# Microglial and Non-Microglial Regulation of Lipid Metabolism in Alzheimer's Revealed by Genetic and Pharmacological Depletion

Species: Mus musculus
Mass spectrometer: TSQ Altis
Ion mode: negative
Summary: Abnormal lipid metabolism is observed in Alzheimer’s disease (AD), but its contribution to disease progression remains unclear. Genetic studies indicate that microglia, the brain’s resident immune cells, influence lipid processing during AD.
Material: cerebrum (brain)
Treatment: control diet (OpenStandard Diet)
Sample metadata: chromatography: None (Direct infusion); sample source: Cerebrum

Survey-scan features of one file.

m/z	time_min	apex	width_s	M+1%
761.8	0.28	9.8e4	5	-
674.5	0.28	9.7e4	5	-
815.7	0.28	8.7e4	6	-
644.6	0.28	8.7e4	7	-
801.8	0.28	7.5e4	7	-
676.4	0.29	1.1e5	5	-
605.2	0.29	1.1e5	3	-
718.7	0.29	1.0e5	13	-
613.3	0.29	1.0e5	7	-
761.1	0.29	1.0e5	8	-
600.0	0.29	9.4e4	4	-
942.0	0.29	8.1e4	6	-
596.7	0.29	7.4e4	4	-
842.3	0.29	6.7e4	4	-
919.0	0.29	6.5e4	13	-
622.2	0.29	6.5e4	11	-
998.1	0.29	6.2e4	3	-
989.0	0.29	4.5e4	3	-
989.4	0.29	3.9e4	10	-
572.7	0.30	1.4e5	10	-
666.5	0.30	1.4e5	9	-
689.7	0.30	1.2e5	4	-
688.8	0.30	1.2e5	3	-
760.4	0.30	1.2e5	11	-
805.9	0.30	1.1e5	7	-
680.6	0.30	1.1e5	3	-
735.4	0.30	1.0e5	16	-
685.9	0.30	1.0e5	7	-
672.6	0.30	9.7e4	9	-
681.8	0.30	9.6e4	5	-
783.6	0.30	9.5e4	3	-
684.0	0.30	9.1e4	5	-
960.4	0.30	8.2e4	11	-
828.7	0.30	8.0e4	2	-
940.2	0.30	7.9e4	2	-
692.8	0.30	7.8e4	5	-
938.3	0.30	7.8e4	6	61
759.6	0.31	1.1e5	17	-
646.6	0.31	1.1e5	8	-
980.2	0.31	9.3e4	7	-
630.8	0.31	9.1e4	7	-
921.4	0.31	8.2e4	7	-
896.0	0.31	7.6e4	2	-
916.6	0.31	6.5e4	8	-
772.1	0.31	6.1e4	4	-
973.6	0.31	4.8e4	8	-
714.2	0.32	1.1e5	3	-
741.9	0.32	1.1e5	4	-
707.6	0.32	1.0e5	5	-
719.2	0.32	1.0e5	5	-
624.9	0.32	9.6e4	5	-
614.1	0.32	8.8e4	5	-
725.0	0.32	8.4e4	6	-
927.5	0.32	8.3e4	8	-
690.1	0.32	7.6e4	6	-
878.2	0.32	7.2e4	8	-
925.9	0.32	6.8e4	7	-
983.3	0.32	6.3e4	14	-
988.4	0.32	5.5e4	5	-
749.9	0.32	5.5e4	5	-
909.0	0.32	5.3e4	6	-
976.7	0.32	4.8e4	6	-
804.4	0.33	1.4e5	4	-
663.5	0.33	9.5e4	6	-
718.3	0.33	8.5e4	3	-
615.7	0.33	8.3e4	7	-
869.8	0.33	8.2e4	6	-
983.7	0.33	8.1e4	3	-
699.1	0.33	7.5e4	5	-
961.2	0.33	7.1e4	3	-
530.5	0.33	6.9e4	4	-
628.2	0.33	6.8e4	4	-
833.1	0.33	6.5e4	5	-
941.4	0.33	6.5e4	3	-
971.1	0.33	5.4e4	8	94
914.8	0.33	5.2e4	4	-
817.4	0.33	1.2e5	15	-
900.7	0.33	1.1e5	6	-
659.3	0.33	1.1e5	4	-
657.6	0.33	8.2e4	5	-
856.4	0.33	7.5e4	12	-
952.0	0.33	7.2e4	4	-
662.2	0.33	7.1e4	4	-
508.9	0.33	7.1e4	4	-
985.4	0.33	6.9e4	2	-
926.9	0.33	6.9e4	6	-
897.5	0.33	6.8e4	8	-
777.4	0.33	6.2e4	2	-
786.2	0.34	1.7e5	3	-
670.9	0.34	1.3e5	3	-
703.0	0.34	1.2e5	6	-
593.7	0.34	9.9e4	6	-
681.1	0.34	8.1e4	6	-
967.8	0.34	7.8e4	4	-
571.4	0.34	6.4e4	4	-
896.5	0.34	5.9e4	4	-
523.4	0.34	5.9e4	3	-
595.9	0.34	5.7e4	4	-
666.8	0.34	5.6e4	3	-
970.7	0.34	5.1e4	6	-
755.2	0.35	1.2e5	7	-
725.4	0.35	1.1e5	5	-
989.8	0.35	8.0e4	3	-
930.6	0.35	7.7e4	4	-
592.1	0.35	7.7e4	6	-
998.9	0.35	7.4e4	9	-
932.7	0.35	6.1e4	15	-
950.6	0.35	5.8e4	8	-
721.9	0.36	1.5e5	3	-
660.5	0.36	1.2e5	11	-
534.4	0.36	1.1e5	5	-
642.3	0.36	9.5e4	6	-
698.0	0.36	9.5e4	14	-
677.5	0.36	8.8e4	16	-
953.2	0.36	7.0e4	9	-
948.8	0.36	6.8e4	3	-
940.5	0.36	6.7e4	3	-
991.4	0.36	4.5e4	10	-
873.6	0.37	8.5e4	6	-
785.3	0.37	8.0e4	7	-
978.5	0.37	7.9e4	11	80
952.5	0.37	6.9e4	5	-
936.6	0.37	6.6e4	13	-
997.4	0.37	6.5e4	6	-
933.1	0.37	5.5e4	3	-
881.5	0.38	1.5e5	2	-
811.6	0.38	1.3e5	9	-
855.4	0.38	1.1e5	4	-
732.0	0.38	1.1e5	6	-
717.9	0.38	1.1e5	3	-
831.6	0.38	1.0e5	3	-
670.4	0.38	9.7e4	8	-
620.6	0.38	9.1e4	9	-
639.6	0.38	8.0e4	6	-
690.9	0.38	8.0e4	4	-
903.4	0.38	7.2e4	5	-
946.2	0.38	7.1e4	11	-
984.6	0.38	6.5e4	7	-
999.5	0.38	5.0e4	6	-
905.9	0.38	5.0e4	7	-
762.9	0.38	1.9e5	3	-
701.0	0.38	1.5e5	10	-
718.6	0.38	1.2e5	6	-
883.0	0.38	9.9e4	7	-
656.5	0.38	9.2e4	12	-
585.2	0.38	8.9e4	6	-
988.7	0.38	7.7e4	5	-
635.7	0.38	7.7e4	11	-
914.4	0.38	7.0e4	3	-
631.9	0.38	6.6e4	7	-
934.1	0.38	5.5e4	7	-
510.5	0.38	4.5e4	4	-
677.9	0.39	1.2e5	3	-
756.2	0.39	1.1e5	8	-
585.6	0.39	9.7e4	9	-
713.0	0.39	8.8e4	9	-
656.8	0.39	8.8e4	7	-
734.9	0.39	8.7e4	6	-
973.8	0.39	8.3e4	4	51
855.8	0.39	8.2e4	17	-
906.5	0.39	7.6e4	6	-
968.3	0.39	7.1e4	4	-
913.8	0.39	6.3e4	7	-
945.7	0.39	6.2e4	4	-
896.0	0.39	5.8e4	2	-
680.5	0.40	1.7e5	4	-
719.7	0.40	1.0e5	8	-
667.4	0.40	9.8e4	6	-
859.5	0.40	9.7e4	15	-
936.0	0.40	9.3e4	2	-
661.5	0.40	9.3e4	6	-
839.1	0.40	9.0e4	4	-
803.3	0.40	8.9e4	9	-
664.4	0.40	8.3e4	10	-
508.1	0.40	6.0e4	4	-
996.9	0.40	5.8e4	6	-
837.4	0.41	1.5e5	5	-
590.7	0.41	1.1e5	13	-
897.8	0.41	7.9e4	4	-
614.4	0.41	7.1e4	5	-
981.8	0.41	5.4e4	11	-
780.2	0.41	4.4e4	3	-
636.7	0.42	9.8e4	7	-
674.0	0.42	9.0e4	3	-
971.5	0.42	8.9e4	4	-
915.7	0.42	8.0e4	5	-
990.6	0.42	6.4e4	6	-
919.8	0.42	5.5e4	8	-
705.8	0.43	8.5e4	6	-
685.0	0.43	8.2e4	5	-
661.9	0.43	7.1e4	4	-
593.7	0.43	6.7e4	4	-
976.0	0.43	6.1e4	3	-
706.7	0.43	1.1e5	8	-
634.4	0.43	1.0e5	6	-
583.9	0.43	1.0e5	5	-
717.1	0.43	1.0e5	7	-
881.2	0.43	7.1e4	3	-
993.4	0.43	6.8e4	16	-
952.8	0.43	6.4e4	2	-
990.2	0.43	3.8e4	3	-
692.7	0.44	1.5e5	4	-
816.2	0.44	1.2e5	4	-
870.7	0.44	1.1e5	10	-
731.9	0.44	1.1e5	2	-
764.0	0.44	8.1e4	5	-
921.8	0.44	7.3e4	3	-
958.7	0.44	7.2e4	6	-
686.0	0.45	2.2e5	3	-
783.8	0.45	1.2e5	5	-
968.8	0.45	9.8e4	2	-
602.9	0.45	9.0e4	4	-
971.8	0.45	8.6e4	3	-
971.1	0.45	6.9e4	2	-
937.8	0.45	5.5e4	5	-
958.3	0.46	9.0e4	3	-
859.5	0.46	8.3e4	3	-
647.4	0.47	8.3e4	5	-
945.3	0.49	1.0e5	4	-
972.5	0.49	8.9e4	3	-
